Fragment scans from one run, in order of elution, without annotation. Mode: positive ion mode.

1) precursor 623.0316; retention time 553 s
main peaks: [264.2666; 265.2720; 282.2802; 381.3000; 394.9928; 586.5755; 604.5991; 605.6119; 621.3615; 623.0300]

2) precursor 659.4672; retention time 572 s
main peaks: [659.4677]
other peaks: [123.1205; 144.0772; 209.1138; 229.1055; 488.2953; 503.5137; 521.4705; 527.4075; 609.9951]

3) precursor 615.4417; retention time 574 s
main peaks: [615.4426]
other peaks: [83.0504; 199.1009; 283.2583; 331.1773; 370.3611; 450.4054; 512.2266; 521.1506; 541.5401]

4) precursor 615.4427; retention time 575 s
main peaks: [615.4405]
other peaks: [95.0897; 101.0737; 115.0732; 210.0719; 262.2439; 287.0100; 435.3665; 494.3488; 567.3471]

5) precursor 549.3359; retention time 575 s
main peaks: [173.1340; 183.0673; 222.1147; 264.2688; 270.9649; 293.1743; 376.1937; 391.2809; 434.2420; 549.3317]

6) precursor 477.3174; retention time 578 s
main peaks: [311.2937; 365.1890; 477.3212]
other peaks: [153.0513; 159.0773; 171.0636; 209.0851; 247.2578; 251.0575; 304.1268]

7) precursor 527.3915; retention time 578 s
main peaks: [527.3917]
other peaks: [194.8687; 202.1079; 210.1442; 251.1489; 363.2270; 419.1948; 468.3416; 481.3405; 524.3278]

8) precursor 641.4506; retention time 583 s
main peaks: [261.1669; 264.2640; 269.1391; 317.1873; 477.3183; 641.4571]
other peaks: [280.1548; 298.1626; 311.2942; 478.3276]

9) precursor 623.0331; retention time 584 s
main peaks: [173.0766; 264.2700; 280.1561; 604.5947; 620.4706; 623.0305]
other peaks: [174.0849; 215.1638; 587.5919; 619.3636]

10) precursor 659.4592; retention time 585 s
main peaks: [334.1298; 463.2761; 599.4385; 659.4617]
other peaks: [269.1499; 354.2162; 465.3321; 466.3530; 600.4402; 607.3939]

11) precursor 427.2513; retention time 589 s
main peaks: [164.9852; 179.0016; 180.0000; 180.9779; 181.9795; 194.9987; 197.0130; 210.9924; 213.0075; 214.9843]

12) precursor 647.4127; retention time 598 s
main peaks: [264.2663; 282.2772; 647.4208]
other peaks: [101.0957; 235.1288; 252.2674; 408.1970; 473.1411; 645.4780; 645.5902]

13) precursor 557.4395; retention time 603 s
main peaks: [557.4385]
other peaks: [115.0543; 205.1289; 315.1942; 432.7913; 459.0958; 511.3728; 513.3246; 515.3300; 515.3811]

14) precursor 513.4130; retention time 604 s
main peaks: [513.4132]
other peaks: [170.8688; 173.1290; 239.1516; 256.2620; 283.2623; 296.2299; 344.2144; 374.7932; 401.2387]

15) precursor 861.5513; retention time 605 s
main peaks: [415.1745; 416.1765; 471.2382; 472.2410; 527.2994; 528.3019; 563.2281; 581.2392; 619.2869]
other peaks: [675.3515]

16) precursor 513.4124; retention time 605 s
main peaks: [513.4111]
other peaks: [148.0726; 251.1585; 283.2611; 310.9630; 341.7993; 345.1592; 396.4242; 419.9116; 435.8444]

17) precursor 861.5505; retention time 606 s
main peaks: [415.1765; 416.1776; 471.2370; 472.2404; 527.3020; 528.3046; 563.2281; 581.2351; 619.2908]
other peaks: [731.4167]

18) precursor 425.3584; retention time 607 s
main peaks: [425.3586]
other peaks: [75.9156; 93.0730; 119.0890; 121.1040; 122.0355; 212.2386; 291.1064; 308.1578; 354.2738]

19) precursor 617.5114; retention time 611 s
main peaks: [120.0803; 149.0660; 149.1145; 184.0593; 282.2778; 331.9559; 339.2882; 457.9849; 540.0065; 617.5078]

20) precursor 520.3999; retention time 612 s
main peaks: [250.1444; 296.1466]
other peaks: [121.1012; 190.1217; 191.1052; 208.1338; 232.1317; 278.1354; 408.2777; 520.3976]

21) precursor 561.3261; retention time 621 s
main peaks: [281.2976; 282.2793; 307.1107; 309.3239; 310.3096; 363.1729; 419.2386; 559.3795; 559.5159; 561.3278]

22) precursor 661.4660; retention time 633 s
main peaks: [489.3580; 661.4654]
other peaks: [102.0255; 109.1035; 217.1320; 295.3242; 303.1643; 495.2704; 607.4116; 659.3428]

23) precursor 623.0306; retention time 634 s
main peaks: [264.2721; 341.3477; 415.9688; 455.9852; 511.2568; 540.0110; 558.0180; 619.5876; 620.3690; 623.0378]

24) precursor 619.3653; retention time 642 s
main peaks: [264.2704; 477.9870; 558.0139; 619.3676]
other peaks: [191.9688; 282.2837; 412.1957; 415.9818; 494.0050; 510.1688]

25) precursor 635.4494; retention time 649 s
main peaks: [264.2710; 633.4339; 635.4459]
other peaks: [298.0225; 342.2116; 522.3118; 523.3289; 601.5278; 619.6422; 632.4147]

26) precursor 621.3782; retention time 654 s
main peaks: [313.1820; 314.1838; 553.3900; 554.3971; 619.3661]
other peaks: [315.1773; 316.1305; 351.9621; 540.0048; 555.3815]

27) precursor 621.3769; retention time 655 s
main peaks: [313.1811; 553.3919; 554.3905; 619.3726]
other peaks: [263.2009; 297.2922; 314.1847; 477.9869; 540.0042; 619.6074]

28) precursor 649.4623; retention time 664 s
main peaks: [264.2679; 647.4449; 649.4619]
other peaks: [167.0701; 211.0554; 213.0798; 265.2687; 535.3254; 537.3395; 646.6199]

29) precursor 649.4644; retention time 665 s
main peaks: [213.0754; 264.2682; 647.4428; 649.4618]
other peaks: [185.0839; 193.0486; 265.2702; 535.3313; 537.3414; 538.3483]

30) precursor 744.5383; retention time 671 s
main peaks: [744.5381]
other peaks: [269.1028; 306.1353; 306.1689; 308.1448; 605.5566; 615.4960; 632.4062; 684.5202; 742.5222]

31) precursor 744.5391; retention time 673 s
main peaks: [744.5398]
other peaks: [123.1185; 251.0925; 308.1446; 605.5599; 615.4869; 632.4188; 684.5132; 685.5204; 742.5237]

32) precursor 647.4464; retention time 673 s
main peaks: [264.2697; 475.3027; 535.3214; 647.4470]
other peaks: [193.0528; 211.0615; 265.2706; 321.2118; 363.1843; 587.4228]

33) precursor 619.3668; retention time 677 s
main peaks: [619.3646]
other peaks: [176.0710; 262.2607; 264.2671; 289.2141; 311.1842; 403.3092; 540.0054; 541.0233; 563.3879]

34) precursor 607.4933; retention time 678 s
main peaks: [151.1142; 233.1828; 241.1881; 266.2839; 278.2222; 313.2801; 321.1728; 352.2557; 589.4843; 605.5732]

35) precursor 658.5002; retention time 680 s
main peaks: [656.4835; 658.5008]
other peaks: [225.0754; 317.2087; 435.2557; 544.3588; 545.3650; 546.3778; 547.3698; 655.4956]

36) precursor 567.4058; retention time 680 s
main peaks: [264.2652; 281.2966; 282.2799; 310.3097; 311.3162]
other peaks: [266.2737; 299.3046; 327.3417; 534.3387; 565.5441]

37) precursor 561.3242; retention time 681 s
main peaks: [559.3793; 559.5177; 561.3214]
other peaks: [97.0680; 142.0444; 173.0897; 281.2983; 282.2776; 310.3322; 327.3376]

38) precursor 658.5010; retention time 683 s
main peaks: [658.5019]
other peaks: [207.0641; 225.0739; 355.2070; 544.3627; 545.3617; 546.3781; 547.3792; 655.4926; 656.4856]

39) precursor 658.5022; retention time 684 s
main peaks: [546.3778; 658.5005]
other peaks: [225.0742; 434.2505; 435.2541; 547.3730; 554.1921; 601.4473; 655.4978; 656.4868]

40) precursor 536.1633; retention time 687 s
main peaks: [149.0443; 221.0879; 281.0504; 282.2802; 299.0602; 299.3069; 300.0591; 344.9735; 426.8036]
other peaks: [147.0661]

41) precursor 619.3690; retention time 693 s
main peaks: [540.0103; 619.3676]
other peaks: [117.0912; 242.2856; 331.9457; 413.8853; 414.3990; 591.3962; 617.1168; 617.4954]

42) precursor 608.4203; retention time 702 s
main peaks: [608.4189]
other peaks: [111.1226; 184.8937; 279.2740; 282.2751; 308.2977; 313.1895; 564.7519; 602.9221; 605.4742]

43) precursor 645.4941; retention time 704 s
main peaks: [608.4185]
other peaks: [196.1084; 197.0644; 218.9282; 264.2736; 308.9367; 337.2356; 582.3802; 608.5777; 609.4460]

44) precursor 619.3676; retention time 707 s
main peaks: [100.0038; 123.9981; 274.2052; 309.9374; 326.3523; 393.9592; 540.0084; 584.4699; 617.4402; 619.3650]

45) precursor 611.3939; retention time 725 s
main peaks: [609.3379; 609.4208]
other peaks: [87.0468; 160.1122; 282.2788; 283.2742; 355.0796; 440.9727; 538.4603; 609.6282]

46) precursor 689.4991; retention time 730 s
main peaks: [689.4958]
other peaks: [178.0630; 320.2190; 340.3169; 352.9328; 549.4924; 577.3799; 578.3731; 619.5258; 686.4355]

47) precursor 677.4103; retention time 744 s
main peaks: [252.2695; 264.2682; 677.4061]
other peaks: [95.0862; 177.1174; 265.2765; 283.1715; 313.2746; 552.4207; 675.4331]

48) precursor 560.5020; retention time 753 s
main peaks: [560.5015]
other peaks: [163.0026; 184.0730; 403.3571; 405.1956; 469.3149; 515.3129; 515.3998; 554.7256; 558.4445]

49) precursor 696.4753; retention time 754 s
main peaks: [311.2893; 560.5032; 561.5080]
other peaks: [87.0453; 215.1622; 436.2184; 519.4377; 538.5800; 639.4904; 682.3735]

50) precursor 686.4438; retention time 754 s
main peaks: [560.5007; 561.5051]
other peaks: [269.2472; 309.1327; 424.3678; 459.2666; 534.4775; 546.4418; 562.5077; 683.5335]

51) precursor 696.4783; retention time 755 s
main peaks: [560.5006; 561.5026]
other peaks: [87.0468; 145.0820; 200.1208; 381.2596; 443.1376; 539.5910; 552.5883; 562.4989]

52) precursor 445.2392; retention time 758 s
main peaks: [445.2422]
other peaks: [110.1021; 273.1682; 341.1906; 357.1827; 399.2339; 399.2595; 401.2747; 402.2589; 443.3323]

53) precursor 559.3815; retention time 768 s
main peaks: [117.0930; 150.1259; 200.1402; 346.2160; 457.2691; 460.1609; 515.3158; 536.8737; 556.6085; 559.3821]

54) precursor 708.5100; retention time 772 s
main peaks: [495.2650; 551.3277; 552.3343; 607.3906; 608.3945; 663.4523; 664.4550]
other peaks: [496.2658; 609.3987; 708.5095]

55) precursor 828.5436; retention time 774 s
main peaks: [166.0981]
other peaks: [124.0889; 148.0845; 163.1012; 164.1169; 165.1138; 166.1257; 167.0813; 167.1009; 170.1521]

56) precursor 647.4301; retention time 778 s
main peaks: [264.2697; 265.2750; 282.2811; 647.4288]
other peaks: [109.0703; 109.0973; 252.2647; 547.3719; 627.0870; 630.6413]

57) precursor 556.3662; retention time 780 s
main peaks: [157.1257; 195.0913; 219.0375; 228.2856; 285.2727; 309.2834; 314.1829; 552.6378; 554.3379; 554.3846]

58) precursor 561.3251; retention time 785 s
main peaks: [559.3831; 559.5182; 561.3224]
other peaks: [89.0725; 252.8754; 262.2510; 361.1015; 513.3845; 515.3166; 525.1116]

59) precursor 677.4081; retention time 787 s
main peaks: [495.2664; 551.3292; 552.3315; 607.3900; 608.3965; 663.4529; 677.4120]
other peaks: [496.2718; 607.4510; 664.4549]

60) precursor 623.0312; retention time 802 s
main peaks: [271.9874; 393.9674; 477.9879; 478.0037; 540.0084; 558.0148; 623.0297]
other peaks: [375.9604; 398.1321; 557.3692]

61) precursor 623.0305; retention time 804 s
main peaks: [371.9700; 379.9521; 393.9803; 455.9976; 477.9856; 540.0062; 541.0052; 558.0145; 623.0344]
other peaks: [208.9644]

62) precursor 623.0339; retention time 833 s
main peaks: [478.0044; 540.0064; 623.0314]
other peaks: [331.9502; 353.9561; 415.9762; 476.0072; 541.0236; 558.0151; 602.0242]

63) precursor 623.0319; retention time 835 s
main peaks: [391.9716; 393.9690; 413.9761; 455.9961; 475.9945; 540.0045; 558.0204; 623.0294]
other peaks: [373.9615; 477.9879]

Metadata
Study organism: Homo sapiens
Instrument: maXis
Preparation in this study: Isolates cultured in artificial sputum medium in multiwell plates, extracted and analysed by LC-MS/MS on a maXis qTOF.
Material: culture
Medium: artificial sputum medium
Dataset: CF Strains ASM Media
Repository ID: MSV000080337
